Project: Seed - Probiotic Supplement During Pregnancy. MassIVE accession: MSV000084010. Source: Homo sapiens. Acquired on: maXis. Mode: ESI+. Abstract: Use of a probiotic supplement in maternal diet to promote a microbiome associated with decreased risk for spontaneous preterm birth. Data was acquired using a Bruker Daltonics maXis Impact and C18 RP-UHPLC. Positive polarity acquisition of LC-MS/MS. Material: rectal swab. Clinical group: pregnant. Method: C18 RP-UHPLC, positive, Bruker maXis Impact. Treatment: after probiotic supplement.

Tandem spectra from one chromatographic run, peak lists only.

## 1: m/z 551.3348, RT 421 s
strong (>30%): 551.3349
weak (<5%): 549.3312 548.8280 548.3242 247.2065 177.1136 147.0795 133.0864 121.0654 89.0601

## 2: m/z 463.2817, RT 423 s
strong (>30%): 463.2829 433.1965 415.1849 397.1753 379.1651
medium (5-30%): 460.2730 451.2081 434.2006 416.1881 380.1677

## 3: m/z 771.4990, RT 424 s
strong (>30%): 771.4993
weak (<5%): 133.0874

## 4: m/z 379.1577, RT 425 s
strong (>30%): 379.1584
medium (5-30%): 371.2175 359.2300 353.2064 341.2128 335.1972 257.1213 91.0552
weak (<5%): 363.3299 295.0201

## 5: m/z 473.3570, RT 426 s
strong (>30%): 473.3572
weak (<5%): 427.3329 395.1427 381.3274 340.2888 133.0869 89.0618

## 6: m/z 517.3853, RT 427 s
strong (>30%): 517.3851
weak (<5%): 515.3831 449.1765 431.1653 413.1499 411.1357 395.1451 133.0887 102.0692 89.0610

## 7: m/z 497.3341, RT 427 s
strong (>30%): 497.3325
weak (<5%): 495.3237 494.8268 494.3241 433.2050 415.1918 397.1852 177.1169 133.0893 89.0622

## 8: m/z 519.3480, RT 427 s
strong (>30%): 519.3469 517.3857
weak (<5%): 516.8395 516.3389 449.1793 431.1697 395.1440 385.1908 133.0902 89.0612

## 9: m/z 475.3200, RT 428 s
strong (>30%): 475.3190 473.3586
weak (<5%): 472.8146 472.3106 449.1781 431.1705 413.1562 395.1459 133.0895 89.0619

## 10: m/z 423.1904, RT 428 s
strong (>30%): 423.1900 420.2920 301.1502
medium (5-30%): 421.2940 415.1939 397.1814 385.1889 379.1721
weak (<5%): 416.2019 302.1534

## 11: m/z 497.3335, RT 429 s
strong (>30%): 497.3326
weak (<5%): 495.3248 494.8245 494.3225 433.2034 415.1992 177.1119 133.0900 89.0623 71.0883

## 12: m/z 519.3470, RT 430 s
strong (>30%): 519.3466
medium (5-30%): 517.3859
weak (<5%): 516.8370 516.3360 177.1171 144.0812 133.0893 89.0616

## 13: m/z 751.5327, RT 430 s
strong (>30%): 751.5331
weak (<5%): 749.5150

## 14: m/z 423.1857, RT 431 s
strong (>30%): 423.1855 301.1459
medium (5-30%): 420.2878
weak (<5%): 421.2925 385.1843 353.2091 302.1500 179.1081 163.0764 105.0353

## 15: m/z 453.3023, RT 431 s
strong (>30%): 453.3010
medium (5-30%): 450.7935 450.2916
weak (<5%): 451.2956 385.1867 277.0985 251.0593 233.0719 133.0878 89.0607

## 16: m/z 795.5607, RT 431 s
strong (>30%): 795.5605

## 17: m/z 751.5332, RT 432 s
strong (>30%): 751.5333
weak (<5%): 749.5206

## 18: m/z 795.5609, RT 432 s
strong (>30%): 795.5605

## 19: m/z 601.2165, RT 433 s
strong (>30%): 601.2163
medium (5-30%): 479.1768 381.1018 233.0820
weak (<5%): 481.1812 480.1811 421.1342 382.1054 261.1143 234.0861

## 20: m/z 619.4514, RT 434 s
strong (>30%): 619.4514
weak (<5%): 617.4375 558.0287 540.0164 477.9991 476.0019 455.9945 393.9780

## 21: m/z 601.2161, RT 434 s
strong (>30%): 601.2153 233.0822
medium (5-30%): 479.1767 382.1049 381.1017
weak (<5%): 599.3704 480.1805 261.1138 234.0852 133.0876

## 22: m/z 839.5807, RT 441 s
strong (>30%): 839.5806
weak (<5%): 837.5615

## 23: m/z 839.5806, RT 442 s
strong (>30%): 839.5808

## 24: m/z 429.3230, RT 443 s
strong (>30%): 429.3227
weak (<5%): 427.3022 427.2164 277.0983 233.0702 213.0779 133.1011 109.1019

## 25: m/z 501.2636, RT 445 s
strong (>30%): 501.2640
medium (5-30%): 446.2037 445.1997 427.1903 401.2094 399.1943 371.1262 345.1458 215.0460
weak (<5%): 343.1302

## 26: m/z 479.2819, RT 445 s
strong (>30%): 219.0065 137.0004
medium (5-30%): 477.3234 293.0811 275.0699 237.0165 220.0102 200.9962 191.0112
weak (<5%): 349.1449

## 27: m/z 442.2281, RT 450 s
strong (>30%): 389.1732 333.1104 315.0997 259.0364 179.0688
medium (5-30%): 371.1633 343.1671 287.1042 177.0301 159.0190

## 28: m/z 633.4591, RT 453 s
strong (>30%): 633.4592
weak (<5%): 631.4244 591.3794 575.4160 337.1035

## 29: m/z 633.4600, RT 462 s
strong (>30%): 633.4599
medium (5-30%): 631.2445 630.2443
weak (<5%): 631.4241 508.2081 497.2795 411.1375 410.1321 262.1176 261.1117

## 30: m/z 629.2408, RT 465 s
strong (>30%): 629.2411 409.1283 261.1118
medium (5-30%): 507.2037 410.1309 262.1133
weak (<5%): 508.2069 287.0914 243.0980 189.0167

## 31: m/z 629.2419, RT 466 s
strong (>30%): 629.2408 409.1293 261.1115
medium (5-30%): 507.2044 410.1335 287.0905 262.1162
weak (<5%): 627.3797 508.1987 133.0858

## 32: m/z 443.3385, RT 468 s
strong (>30%): 443.3369
medium (5-30%): 441.3396
weak (<5%): 287.1971 179.0673 135.1155 105.0707

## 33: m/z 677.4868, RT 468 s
strong (>30%): 677.4854
medium (5-30%): 365.1383 337.1068
weak (<5%): 675.4569 675.3864 674.4667 655.6898 453.2260 366.1412 338.1082

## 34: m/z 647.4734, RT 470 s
strong (>30%): 647.4739
medium (5-30%): 645.4150 337.1047
weak (<5%): 645.6953 644.3878 531.2700 338.1118 147.0443

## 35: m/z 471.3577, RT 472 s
strong (>30%): 454.3414 453.3387 425.3462
medium (5-30%): 455.3471 426.3466 384.3368 383.3305 351.2740 159.1149 133.1008

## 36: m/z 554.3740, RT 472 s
strong (>30%): 554.3748
weak (<5%): 551.8711 551.3695 551.3009 515.3231 493.3448 283.2643 133.0835 89.0595 71.0861

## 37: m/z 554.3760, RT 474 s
strong (>30%): 554.3754
weak (<5%): 552.3699 551.8629 551.3676 518.3271 517.3298 496.3433 495.3421 117.0928

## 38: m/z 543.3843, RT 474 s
strong (>30%): 505.3387 447.2984 389.2553 331.2091 313.2020 233.1767 175.1334 117.0923
medium (5-30%): 390.2554 371.2374

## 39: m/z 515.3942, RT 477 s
strong (>30%): 515.3951
medium (5-30%): 513.3631
weak (<5%): 512.5129

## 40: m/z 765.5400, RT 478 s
strong (>30%): 765.5401
weak (<5%): 763.5192 763.4364 762.5566 762.4673 729.8912 449.3020 411.3604 337.1055 307.2660

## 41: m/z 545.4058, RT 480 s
strong (>30%): 545.4048
medium (5-30%): 543.3484 337.1046 115.0757
weak (<5%): 381.1800 245.0746

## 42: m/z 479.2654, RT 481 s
strong (>30%): 479.2657
medium (5-30%): 424.2102 423.2003 367.1377 364.1773 309.1183 308.1126 307.1095 252.0500 251.0458

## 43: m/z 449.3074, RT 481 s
strong (>30%): 449.3050
medium (5-30%): 180.9909
weak (<5%): 447.2948 135.1194

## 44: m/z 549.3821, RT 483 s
strong (>30%): 549.3800 546.4100
medium (5-30%): 547.4115 547.3713
weak (<5%): 545.4049 337.1040 115.0767

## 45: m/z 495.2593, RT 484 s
strong (>30%): 495.2582 439.1960
medium (5-30%): 493.3355 440.1988 383.1342
weak (<5%): 493.4165 492.3442 441.1978 384.1405 251.0331

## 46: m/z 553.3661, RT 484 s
strong (>30%): 553.3668
medium (5-30%): 551.3842 550.6317 550.3848
weak (<5%): 551.6353 551.3274

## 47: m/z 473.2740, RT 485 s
strong (>30%): 473.2677 471.3338
medium (5-30%): 417.2014 389.1728 363.1731 333.1097 315.0980 259.0335 251.0479 179.0683

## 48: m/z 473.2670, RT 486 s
strong (>30%): 473.2660 471.3346 179.0674
medium (5-30%): 417.2022 389.1693 333.1107 315.0985 307.1105 259.0349 251.0490

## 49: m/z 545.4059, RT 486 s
strong (>30%): 545.4053
weak (<5%): 543.3687 543.3240 503.3311 501.3557 473.3359 337.1119 115.0745 95.0856

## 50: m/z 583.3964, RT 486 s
strong (>30%): 583.3959
weak (<5%): 581.3815 581.2949 521.2788 467.3374 463.2055 365.1371

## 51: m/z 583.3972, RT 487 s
strong (>30%): 583.3951
weak (<5%): 581.2907 545.3258 524.3497 463.2047 365.1405 177.1296

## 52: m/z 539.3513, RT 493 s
strong (>30%): 539.3481
medium (5-30%): 537.3883 537.3185
weak (<5%): 516.3417 505.2952

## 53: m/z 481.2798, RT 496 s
strong (>30%): 481.2791
medium (5-30%): 425.2169
weak (<5%): 443.3186

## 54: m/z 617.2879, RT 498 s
strong (>30%): 558.0194 540.0085 477.9896
medium (5-30%): 615.4260 614.4349 561.2480 475.9994 455.9868 431.1080 415.9766

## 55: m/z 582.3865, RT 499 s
strong (>30%): 582.3867
medium (5-30%): 262.9976 244.9857 235.0020 180.9912
weak (<5%): 579.3654 319.0616 237.0544 216.9900 162.9779

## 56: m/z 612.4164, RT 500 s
strong (>30%): 612.4171
medium (5-30%): 609.3453
weak (<5%): 610.3459 609.9129 609.8486 609.4293 561.2502 317.1697 283.2640 129.0159

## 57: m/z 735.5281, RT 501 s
strong (>30%): 735.5262
medium (5-30%): 732.4652

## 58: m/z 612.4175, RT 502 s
strong (>30%): 612.4163
weak (<5%): 610.3491 609.8550 609.3441 389.1729 317.1768 315.0995 269.1367 209.0586 179.0671

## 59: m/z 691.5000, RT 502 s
strong (>30%): 691.5025
medium (5-30%): 505.2913
weak (<5%): 689.4172 688.4351 337.1053

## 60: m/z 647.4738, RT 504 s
strong (>30%): 647.4738
medium (5-30%): 645.4142 612.4219 337.1063 310.1606
weak (<5%): 645.3237 347.1878 329.1818 313.1649 311.1630

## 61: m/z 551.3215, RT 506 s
strong (>30%): 551.3216
medium (5-30%): 549.3028 478.2526 477.2490 451.2699 449.2538
weak (<5%): 519.3112 495.2626 452.2744 450.2577

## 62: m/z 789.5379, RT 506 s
strong (>30%): 789.5386
medium (5-30%): 551.3214
weak (<5%): 787.9352 787.5404 787.4363 786.5486 475.3302 365.1443 338.1037

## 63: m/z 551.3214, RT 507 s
strong (>30%): 551.3220
medium (5-30%): 495.2564 477.2485 451.2693 449.2524
weak (<5%): 549.3043 519.3097 478.2543 450.2572 421.1896

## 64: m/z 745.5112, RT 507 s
strong (>30%): 745.5115
medium (5-30%): 743.4097
weak (<5%): 743.9119 743.4778 742.4840 337.1037

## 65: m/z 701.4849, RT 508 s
strong (>30%): 701.4844
weak (<5%): 701.2888

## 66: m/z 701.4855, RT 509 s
strong (>30%): 701.4833
weak (<5%): 699.8757 699.4714 699.3939

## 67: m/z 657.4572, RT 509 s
strong (>30%): 657.4577

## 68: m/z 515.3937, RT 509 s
strong (>30%): 515.3918
medium (5-30%): 513.3654
weak (<5%): 513.3139 512.5043 512.3423 478.3276 477.3358

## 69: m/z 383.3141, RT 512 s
strong (>30%): 383.3132
medium (5-30%): 381.3319 111.0356

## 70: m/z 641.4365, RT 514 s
strong (>30%): 641.4365
weak (<5%): 639.4587 639.3911 639.3162 638.3638 311.3020

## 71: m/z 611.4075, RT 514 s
strong (>30%): 611.4080 609.3425
weak (<5%): 609.4506 608.3976 608.3292

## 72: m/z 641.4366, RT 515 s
strong (>30%): 641.4366
weak (<5%): 639.9055 639.3981 638.3577 449.2497 175.1348

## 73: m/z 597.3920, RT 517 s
strong (>30%): 597.3922
medium (5-30%): 574.3863
weak (<5%): 595.4257 595.3784 595.3039 575.4009 574.8922

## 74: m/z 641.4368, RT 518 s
strong (>30%): 641.4364
weak (<5%): 640.9271 640.4301

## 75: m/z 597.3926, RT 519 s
strong (>30%): 597.3923
medium (5-30%): 574.8949 574.3861
weak (<5%): 595.3896 595.3466 594.3286 575.3801 493.2357 482.3239 87.0434

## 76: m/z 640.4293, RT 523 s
strong (>30%): 640.4283
weak (<5%): 638.6067 638.4116 638.3566 637.5025 637.4018 337.1069 305.1604

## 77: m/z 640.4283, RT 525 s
strong (>30%): 640.4289
weak (<5%): 638.4176 638.3644 637.4661 637.3875 590.3800 337.1160 283.2618

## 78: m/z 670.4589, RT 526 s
strong (>30%): 670.4579
weak (<5%): 668.5025 668.3904 667.5105 667.4556 667.3906

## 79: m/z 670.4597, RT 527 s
strong (>30%): 670.4603
weak (<5%): 668.4163 667.8787 667.5189 667.4580 667.3990

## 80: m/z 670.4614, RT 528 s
strong (>30%): 670.4614
weak (<5%): 668.5147 667.5033

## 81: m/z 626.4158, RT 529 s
strong (>30%): 626.4151 623.0364
medium (5-30%): 624.0349 603.4124 541.0153
weak (<5%): 624.4798 622.0326 604.4080 603.9172 559.0239

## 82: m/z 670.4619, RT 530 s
strong (>30%): 670.4622
weak (<5%): 407.2057

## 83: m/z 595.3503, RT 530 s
strong (>30%): 595.3514
medium (5-30%): 539.2878
weak (<5%): 593.4090 592.3876 541.2913 540.2890 493.2885 483.2254 466.2158 465.2112

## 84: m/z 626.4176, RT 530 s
strong (>30%): 626.4162 623.0387
medium (5-30%): 624.0399 603.9177 603.4119 541.0167
weak (<5%): 623.3715 559.0213 478.9887 477.0002

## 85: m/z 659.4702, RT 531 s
strong (>30%): 621.4230 563.3833 505.3367 447.2954 389.2545 331.2108 233.1756 175.1340 117.0916
medium (5-30%): 371.2471

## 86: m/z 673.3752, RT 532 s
strong (>30%): 671.4644 670.9635 670.4612
medium (5-30%): 673.3744
weak (<5%): 669.9570 407.2087

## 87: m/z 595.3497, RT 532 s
strong (>30%): 593.3370
medium (5-30%): 595.3417 593.7186 539.2805 538.2750 537.2733 493.2733 481.2142 466.2453

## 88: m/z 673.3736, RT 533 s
strong (>30%): 671.4633 670.9624 670.4599
medium (5-30%): 673.3746 669.9532 407.2070
weak (<5%): 617.3149 543.2369 408.2096

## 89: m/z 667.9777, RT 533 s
strong (>30%): 665.4968 665.4462 617.3138 407.2054 175.1338 117.0930
medium (5-30%): 665.3737 515.2443 337.1047 278.9913

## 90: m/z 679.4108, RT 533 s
strong (>30%): 679.4076 365.1368
medium (5-30%): 677.4404 677.3970 676.9377 507.3298 366.1424 337.1079
weak (<5%): 338.1128

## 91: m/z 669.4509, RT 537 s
strong (>30%): 669.4507
weak (<5%): 667.7552 667.4883 667.4202 667.0767 666.7457 666.4340 619.4028 583.3898 197.0075

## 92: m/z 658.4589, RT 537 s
strong (>30%): 656.4374 655.9333 655.4323 115.0748
medium (5-30%): 445.2776 387.2414 329.1907 311.1808 305.1602 117.0899

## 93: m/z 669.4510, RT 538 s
strong (>30%): 669.4497
weak (<5%): 667.5140 667.4624 667.4045 667.0765 666.7498 666.4415 666.3961 387.2482 311.3033

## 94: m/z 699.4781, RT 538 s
strong (>30%): 699.4789
weak (<5%): 697.4682 696.9443 696.4238 695.9416 669.4543 175.1317

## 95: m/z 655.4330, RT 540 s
strong (>30%): 655.4337
medium (5-30%): 632.9360 632.4317
weak (<5%): 653.4388 653.3887 633.4313 603.4110 445.2820 337.1070 115.0751

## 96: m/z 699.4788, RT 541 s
strong (>30%): 699.4791
weak (<5%): 698.9834 698.4621

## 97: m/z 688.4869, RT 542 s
strong (>30%): 679.4625 621.4215 563.3787 505.3369 447.2947 389.2527 331.2094 186.1240 175.1324 117.0904

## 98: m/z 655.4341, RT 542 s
strong (>30%): 655.4355
medium (5-30%): 632.4281
weak (<5%): 653.4421 652.4415 633.9354 633.4333 632.9285 603.4130 338.1053 337.1034

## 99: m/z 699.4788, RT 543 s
strong (>30%): 699.4792
weak (<5%): 698.9703 698.4705

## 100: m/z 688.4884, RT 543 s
strong (>30%): 679.4637 621.4205 563.3770 505.3359 447.2955 389.2509 313.1983 175.1333 157.1030 117.0903
